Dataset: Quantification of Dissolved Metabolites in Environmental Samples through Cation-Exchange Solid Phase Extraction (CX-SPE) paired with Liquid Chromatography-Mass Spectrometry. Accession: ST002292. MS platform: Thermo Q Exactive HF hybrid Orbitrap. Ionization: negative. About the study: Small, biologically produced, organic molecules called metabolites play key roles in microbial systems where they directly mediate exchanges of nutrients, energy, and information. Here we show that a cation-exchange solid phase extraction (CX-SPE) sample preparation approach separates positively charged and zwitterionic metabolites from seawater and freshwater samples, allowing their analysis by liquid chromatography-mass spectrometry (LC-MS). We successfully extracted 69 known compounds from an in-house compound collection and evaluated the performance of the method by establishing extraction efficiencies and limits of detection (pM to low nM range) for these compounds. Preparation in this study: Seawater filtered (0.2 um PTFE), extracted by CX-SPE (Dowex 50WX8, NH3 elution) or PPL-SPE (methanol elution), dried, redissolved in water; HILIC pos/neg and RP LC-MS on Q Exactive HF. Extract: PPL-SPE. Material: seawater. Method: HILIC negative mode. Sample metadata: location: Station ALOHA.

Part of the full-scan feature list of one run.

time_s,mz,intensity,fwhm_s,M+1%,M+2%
726,141.066,4.3e4,100,-,-
727,139.006,1.5e5,27,-,-
727,114.019,1.4e5,45,-,-
727,217.035,5.7e4,24,-,-
727,94.997,5.0e4,17,-,-
728,155.946,2.6e5,70,-,-
728,194.940,1.6e5,70,-,-
728,292.892,1.4e5,50,-,-
728,341.110,1.1e5,40,-,-
728,74.993,1.1e5,60,-,-
728,61.998,7.6e4,68,-,-
728,234.933,7.0e4,55,-,-
728,268.902,4.1e4,50,-,-
728,350.870,3.9e4,54,-,-
729,212.131,6.6e4,80,-,-
729,322.887,5.2e4,45,-,-
729,149.054,4.6e4,27,-,-
729,228.051,3.9e4,85,-,-
731,114.935,1.1e5,15,-,-
731,132.029,5.0e4,15,-,-
731,300.905,4.6e4,74,-,-
731,115.014,4.1e4,20,-,-
732,61.017,1.5e5,10,-,-
732,93.019,4.0e4,18,-,-
732,258.922,3.9e4,56,-,-
733,146.965,1.2e5,75,-,-
734,125.899,7.6e4,45,-,-
734,149.035,4.9e4,10,-,-
734,244.084,4.0e4,32,-,-
734,119.035,3.9e4,7,-,-
734,219.089,3.9e4,7,-,-
734,181.051,3.9e4,10,-,-
736,116.928,2.3e5,10,-,-
736,194.906,2.0e5,13,-,-
736,61.986,4.5e4,5,-,-
737,212.018,6.7e4,46,-,-
737,181.014,6.5e4,21,-,-
737,259.013,4.6e4,24,-,-
737,212.134,4.3e4,9,-,-
738,189.040,8.5e4,51,-,-
739,114.935,1.1e5,10,-,-
739,297.154,4.8e4,38,-,-
740,159.029,1.2e5,18,-,-
740,273.062,3.7e4,46,-,-
742,119.043,4.1e4,14,-,-
743,61.002,7.1e4,6,-,-
743,187.025,5.4e4,34,-,-
744,80.974,3.9e4,33,-,-
745,186.041,7.2e4,8,-,-
747,122.035,2.7e5,8,-,-
747,61.027,7.9e4,17,-,-
747,113.023,4.9e4,26,-,-
747,94.962,4.2e4,28,-,-
747,138.941,4.0e4,136,-,-
748,166.014,5.0e4,16,-,-
749,123.008,4.5e4,13,-,-
750,90.970,1.2e5,92,-,-
750,310.878,4.8e4,37,-,-
751,197.057,4.7e4,12,-,-
752,139.006,1.1e5,29,-,-
752,148.062,5.3e4,9,-,-
752,149.035,5.1e4,16,-,-
752,207.089,4.4e4,13,-,-
752,230.068,4.4e4,24,-,-
752,125.023,3.9e4,17,-,-
752,233.067,3.9e4,5,-,-
752,153.066,3.6e4,5,-,-
753,227.093,3.9e4,7,-,-
753,141.019,3.7e4,16,-,-
756,61.004,3.9e4,8,-,-
757,158.055,4.5e4,59,-,-
757,126.019,3.7e4,14,-,-
758,397.114,8.2e4,13,-,-
758,109.941,6.8e4,50,-,-
758,131.043,4.2e4,31,-,-
759,61.017,1.9e5,7,-,-
759,351.144,3.7e4,10,-,-
760,168.077,4.2e4,22,-,-
761,65.997,2.7e5,8,-,-
761,108.019,2.6e5,4,-,-
761,172.062,1.5e5,48,-,-
761,134.072,1.5e5,5,-,-
761,69.008,1.3e5,5,-,-
761,166.062,1.3e5,27,-,-
761,67.029,1.2e5,18,-,-
761,104.024,9.8e4,5,-,-
761,177.040,8.9e4,67,-,-
761,123.019,8.5e4,10,-,-
761,94.004,7.7e4,5,-,-
761,140.046,7.7e4,8,-,-
761,138.030,7.3e4,9,-,-
761,388.124,7.1e4,11,-,-
761,129.018,6.4e4,27,-,-
761,76.987,5.9e4,8,-,-
761,115.014,5.4e4,23,-,-
761,94.040,5.4e4,12,-,-
761,137.054,4.3e4,13,-,-
761,415.142,3.9e4,11,-,-
761,94.997,3.7e4,5,-,-
762,375.132,2.6e5,12,-,-
